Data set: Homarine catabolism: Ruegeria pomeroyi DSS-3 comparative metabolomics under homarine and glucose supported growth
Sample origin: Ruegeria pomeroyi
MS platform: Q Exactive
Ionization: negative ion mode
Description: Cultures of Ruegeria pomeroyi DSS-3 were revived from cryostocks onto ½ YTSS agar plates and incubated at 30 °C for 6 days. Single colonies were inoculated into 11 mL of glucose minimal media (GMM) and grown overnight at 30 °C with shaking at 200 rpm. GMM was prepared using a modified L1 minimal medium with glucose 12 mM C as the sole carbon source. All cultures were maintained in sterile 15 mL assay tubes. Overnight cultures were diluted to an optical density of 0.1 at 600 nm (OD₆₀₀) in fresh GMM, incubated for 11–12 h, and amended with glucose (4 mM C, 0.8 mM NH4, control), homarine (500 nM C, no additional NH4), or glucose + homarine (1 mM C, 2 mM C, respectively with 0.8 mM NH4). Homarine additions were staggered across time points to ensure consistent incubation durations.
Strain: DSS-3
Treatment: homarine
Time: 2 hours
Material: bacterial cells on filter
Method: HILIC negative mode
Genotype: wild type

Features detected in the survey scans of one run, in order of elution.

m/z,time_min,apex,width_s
116.9583,17.10,3.3e4,11
188.9537,17.12,6.1e4,116
194.9394,17.12,4.9e4,12
228.9316,17.15,5.2e4,81
123.9009,17.15,4.2e4,9
128.0091,17.15,3.4e4,6
108.0442,17.15,3.1e4,7
61.0041,17.18,3.8e4,10
96.9684,17.20,2.5e5,23
226.8206,17.20,3.9e4,27
92.0323,17.20,3.2e4,8
160.0507,17.21,8.7e4,25
142.0400,17.21,4.1e4,18
110.0236,17.21,3.9e4,30
135.0189,17.21,3.3e4,22
61.0267,17.23,5.4e4,33
188.9388,17.23,4.8e4,46
139.9745,17.23,3.5e4,8
82.0479,17.23,3.1e4,18
61.0091,17.25,4.4e4,7
158.0715,17.25,3.6e4,5
175.0618,17.31,1.6e5,26
225.0890,17.31,5.8e4,13
156.0558,17.31,5.3e4,26
178.0614,17.31,5.2e4,35
151.0616,17.31,4.7e4,25
188.0571,17.31,4.2e4,56
119.0603,17.31,4.2e4,56
183.0670,17.31,4.2e4,48
243.0999,17.31,4.0e4,6
180.0771,17.31,3.3e4,11
117.0446,17.31,3.1e4,8
61.0166,17.32,1.0e5,6
123.9010,17.32,4.3e4,29
95.0602,17.32,4.0e4,9
200.0573,17.32,3.3e4,10
161.0823,17.36,5.4e4,18
132.0193,17.36,3.5e4,16
61.0169,17.39,1.0e5,9
102.9875,17.39,4.5e4,13
61.0360,17.40,1.1e5,19
107.0371,17.40,4.7e4,43
203.0934,17.40,4.2e4,82
148.0619,17.40,3.8e4,13
134.9597,17.40,3.7e4,34
151.0504,17.40,3.3e4,19
346.8770,17.40,3.1e4,9
66.0085,17.42,2.2e5,13
214.0804,17.42,1.0e5,68
76.9868,17.42,6.5e4,63
135.0302,17.42,6.2e4,30
76.0027,17.42,4.3e4,18
226.8178,17.42,4.0e4,41
280.9052,17.44,5.9e4,43
157.0112,17.44,3.8e4,20
61.0024,17.47,1.2e5,4
214.0813,17.47,1.0e5,7
61.0260,17.47,5.8e4,57
132.9833,17.48,1.1e5,101
120.0192,17.48,5.2e4,33
164.0820,17.48,5.1e4,53
179.0568,17.48,5.0e4,14
174.0779,17.48,3.1e4,12
160.0619,17.50,4.9e4,56
176.9319,17.50,3.7e4,37
141.0295,17.50,3.2e4,6
162.0777,17.51,4.0e4,44
146.0237,17.51,3.7e4,30
156.0558,17.51,3.7e4,19
61.0019,17.53,7.0e4,7
98.9656,17.55,3.4e4,11
61.0367,17.56,5.0e4,7
188.9388,17.56,4.8e4,15
82.9597,17.56,3.7e4,16
71.0126,17.58,3.9e4,20
135.0665,17.59,4.8e4,26
122.0348,17.61,2.6e5,14
66.0085,17.61,1.8e5,5
99.0188,17.61,1.4e5,43
138.0663,17.61,1.3e5,18
228.0887,17.61,5.1e4,15
159.0303,17.61,4.0e4,11
239.1399,17.61,3.5e4,8
115.0137,17.61,3.3e4,6
96.0555,17.62,8.5e4,8
112.0392,17.62,5.5e4,8
199.1699,17.62,4.7e4,14
92.0323,17.62,3.7e4,7
146.0544,17.62,3.7e4,18
85.0394,17.62,3.7e4,23
102.9875,17.62,3.7e4,28
141.0295,17.62,3.6e4,4
298.9133,17.62,3.4e4,19
162.9592,17.64,7.6e4,110
61.0177,17.66,6.6e4,14
179.0567,17.67,5.8e4,9
185.0825,17.67,5.6e4,12
176.0459,17.67,4.5e4,31
213.0879,17.67,3.5e4,10
122.0714,17.67,3.3e4,11
238.9484,17.69,5.7e4,43
115.0026,17.72,3.8e4,31
200.0937,17.73,5.5e4,50
225.0891,17.80,5.1e4,20
176.0459,17.80,4.3e4,12
226.8209,17.81,4.1e4,11
61.0012,17.85,1.7e5,9
126.0298,17.85,3.6e4,60
227.2013,17.85,3.2e4,9
155.0583,17.86,5.5e4,38
61.0089,17.86,3.9e4,20
165.0185,17.88,4.0e4,88
61.0367,17.89,4.1e4,15
122.0348,17.91,2.0e5,9
194.9393,17.92,4.0e4,20
61.0258,17.96,3.8e4,18
225.0890,17.97,4.3e4,21
165.0405,17.99,3.3e4,29
226.8198,18.00,4.3e4,11
227.2014,18.00,3.7e4,19
61.0263,18.02,4.4e4,38
162.0776,18.02,4.4e4,18
174.0665,18.04,6.0e4,20
228.0695,18.04,3.1e4,32
151.0615,18.05,3.6e4,33
144.9745,18.05,3.6e4,14
336.8988,18.05,3.2e4,12
84.0272,18.08,3.6e4,16
191.0933,18.11,5.5e4,17
133.0131,18.11,3.2e4,17
115.0057,18.13,4.9e4,38
329.0304,18.13,4.3e4,11
214.9333,18.13,4.1e4,44
115.0025,18.15,3.4e4,4
72.9919,18.16,4.5e4,39
136.9485,18.16,3.5e4,46
61.0029,18.18,6.7e4,18
156.0558,18.19,4.4e4,51
61.0270,18.19,3.9e4,18
102.9875,18.19,3.6e4,10
243.1000,18.19,3.2e4,18
214.0807,18.21,9.6e4,22
107.0239,18.23,3.0e5,4
150.0664,18.23,3.0e5,9
157.0511,18.23,2.9e5,8
118.0399,18.23,2.7e5,20
133.0509,18.23,2.7e5,21
159.0668,18.23,2.7e5,7
65.9973,18.23,2.6e5,4
95.0239,18.23,2.5e5,8
124.0505,18.23,2.4e5,8
162.0664,18.23,2.4e5,5
147.0667,18.23,2.1e5,7
108.0192,18.23,2.1e5,4
189.0776,18.23,2.0e5,8
125.0345,18.23,1.9e5,5
177.0774,18.23,1.8e5,4
121.0396,18.23,1.7e5,8
93.0082,18.23,1.7e5,6
144.0557,18.23,1.4e5,13
187.0621,18.23,1.4e5,7
90.0085,18.23,1.4e5,6
111.0188,18.23,1.4e5,5
164.0457,18.23,1.3e5,4
152.0457,18.23,1.3e5,4
161.0460,18.23,1.2e5,5
140.0455,18.23,1.2e5,9
119.0239,18.23,1.2e5,5
172.0620,18.23,1.1e5,8
190.0728,18.23,1.1e5,20
139.0503,18.23,1.1e5,4
133.0397,18.23,1.0e5,22
216.0887,18.23,1.0e5,17
96.0555,18.23,9.6e4,7
146.0350,18.23,9.5e4,5
116.0243,18.23,9.3e4,8
76.9868,18.23,8.8e4,8
184.0623,18.23,8.3e4,11
135.0554,18.23,8.2e4,21
135.0302,18.23,7.8e4,9
120.0192,18.23,7.4e4,9
161.0825,18.23,6.6e4,16
185.0825,18.23,6.5e4,15
205.0726,18.23,6.4e4,29
178.0615,18.23,6.4e4,27
89.0133,18.23,6.3e4,9
164.0821,18.23,6.3e4,5
154.0613,18.23,6.3e4,9
176.0458,18.23,6.3e4,11
119.0603,18.23,6.2e4,27
174.0776,18.23,6.1e4,6
177.0412,18.23,6.0e4,5
200.0937,18.23,5.9e4,29
183.0670,18.23,5.5e4,9
230.1044,18.23,5.4e4,7
188.0572,18.23,5.2e4,25
159.0305,18.23,4.9e4,10
200.0574,18.23,4.9e4,6
142.0400,18.23,4.5e4,17
176.0821,18.23,4.3e4,21
